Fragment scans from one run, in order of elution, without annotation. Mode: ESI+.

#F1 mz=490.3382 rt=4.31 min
main peaks (above 20% of base peak) at m/z 293.216, 490.340.
other peaks (below 20%) at m/z 81.077, 85.035, 86.102, 95.091, 109.106, 120.086, 121.106, 125.102, 133.108, 139.118, 144.107, 145.105, 147.121, 149.103, 155.113, 173.134, 180.108, 184.077, 185.170, 199.187, 213.165, 229.200, 233.169, 247.208, 257.191, 261.166, 265.220, 275.204, 276.209, 279.174, 294.218, 345.147, 359.225, 377.234.

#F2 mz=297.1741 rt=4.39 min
main peaks (above 20% of base peak) at m/z 110.065, 124.082, 125.088, 136.081, 164.076, 211.127, 212.134, 225.142, 271.146, 285.163.
other peaks (below 20%) at m/z 81.062, 83.092, 96.087, 106.072, 107.054, 107.092, 126.096, 132.088, 151.116, 162.097, 165.077, 166.090, 178.089, 180.107, 197.113, 210.120, 224.130, 226.150, 236.148, 239.160, 269.134, 270.139, 272.154, 283.151, 284.153, 286.169.

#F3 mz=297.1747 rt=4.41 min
main peaks (above 20% of base peak) at m/z 83.092, 107.054, 110.066, 124.080, 136.082, 164.076, 211.127, 212.133, 225.145, 270.140, 271.151, 285.165.
other peaks (below 20%) at m/z 79.060, 123.052, 125.090, 126.096, 143.042, 163.078, 166.090, 173.138, 179.062, 180.104, 181.986, 226.152, 265.135, 269.127, 270.104, 272.156, 283.145, 284.151, 286.163, 297.172.

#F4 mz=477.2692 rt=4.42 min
main peaks (above 20% of base peak) at m/z 405.249, 477.270.
other peaks (below 20%) at m/z 85.036, 86.102, 107.053, 107.093, 109.106, 110.077, 116.077, 120.088, 121.108, 123.050, 130.070, 133.106, 136.080, 137.066, 144.108, 156.083, 157.106, 159.121, 173.137, 180.107, 189.133, 287.128, 333.178, 337.258, 351.185, 352.190, 369.196, 401.142, 405.185, 406.254, 433.164, 451.176, 474.356, 475.268.

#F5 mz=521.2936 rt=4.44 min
main peaks (above 20% of base peak) at m/z 449.275, 521.295.
other peaks (below 20%) at m/z 120.087, 180.109, 396.274, 450.279, 519.284.

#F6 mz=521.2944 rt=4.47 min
main peaks (above 20% of base peak) at m/z 449.275, 521.296.
other peaks (below 20%) at m/z 119.093, 120.087, 121.070, 126.028, 130.093, 135.123, 136.079, 147.120, 159.124, 165.092, 177.059, 180.105, 187.113, 193.091, 209.086, 229.121, 255.178, 293.213, 343.172, 351.189, 396.279, 425.180, 450.276, 451.279, 477.118, 518.288, 518.320, 519.226, 519.298, 519.326.

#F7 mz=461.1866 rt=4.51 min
main peaks (above 20% of base peak) at m/z 304.195, 372.650, 461.187.
other peaks (below 20%) at m/z 120.086, 121.107, 130.057, 130.091, 133.106, 136.065, 137.064, 147.121, 156.079, 157.107, 161.137, 228.053, 250.147, 275.092, 286.182, 307.093, 314.107, 323.101, 329.113, 332.117, 336.118, 337.105, 350.134, 364.143, 372.155, 373.147, 373.654, 384.155, 384.655, 392.151, 393.159, 393.661, 459.282.

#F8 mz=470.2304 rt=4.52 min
main peaks (above 20% of base peak) at m/z 345.148, 346.151.
other peaks (below 20%) at m/z 110.077, 156.082, 180.106, 228.051, 261.128, 351.185, 367.181, 468.307.

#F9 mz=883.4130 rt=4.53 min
main peaks (above 20% of base peak) at m/z 323.095, 439.189, 589.255, 617.251, 618.255.
other peaks (below 20%) at m/z 137.066, 250.149, 267.175, 298.109, 315.137, 324.098, 422.162, 437.173, 440.193, 493.199, 590.259, 615.234, 619.256, 883.413.

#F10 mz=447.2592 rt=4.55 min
main peaks (above 20% of base peak) at m/z 375.238, 376.242, 447.259.
other peaks (below 20%) at m/z 110.078, 133.035, 134.033, 156.081, 445.260.

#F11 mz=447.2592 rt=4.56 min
main peaks (above 20% of base peak) at m/z 375.239, 376.241, 447.260.
other peaks (below 20%) at m/z 445.256.

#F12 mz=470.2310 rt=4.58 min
main peaks (above 20% of base peak) at m/z 303.052, 345.148, 346.151.
other peaks (below 20%) at m/z 86.103, 110.078, 112.080, 121.106, 144.107, 147.123, 156.082, 157.064, 161.137, 173.135, 180.108, 181.137, 225.166, 226.168, 271.208, 280.182, 333.179, 339.269, 344.150, 347.158, 349.174, 351.188, 367.177, 397.310, 412.221, 422.305, 467.293, 468.308.

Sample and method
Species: Mus musculus
Instrument: impact
Method: LC-MS C18 positive ESI, maXis Impact
Latitude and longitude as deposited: 32.84 N, 117.26 W
Time: day 28 post-infection
Material: feces
Treatment: Trypanosoma cruzi infection (CL+Luc)
Health: Chagas disease (infected)
Extract: 50% methanol
Infection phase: post
Tags: Chagas, fecal, Trypanosoma cruzi
MassIVE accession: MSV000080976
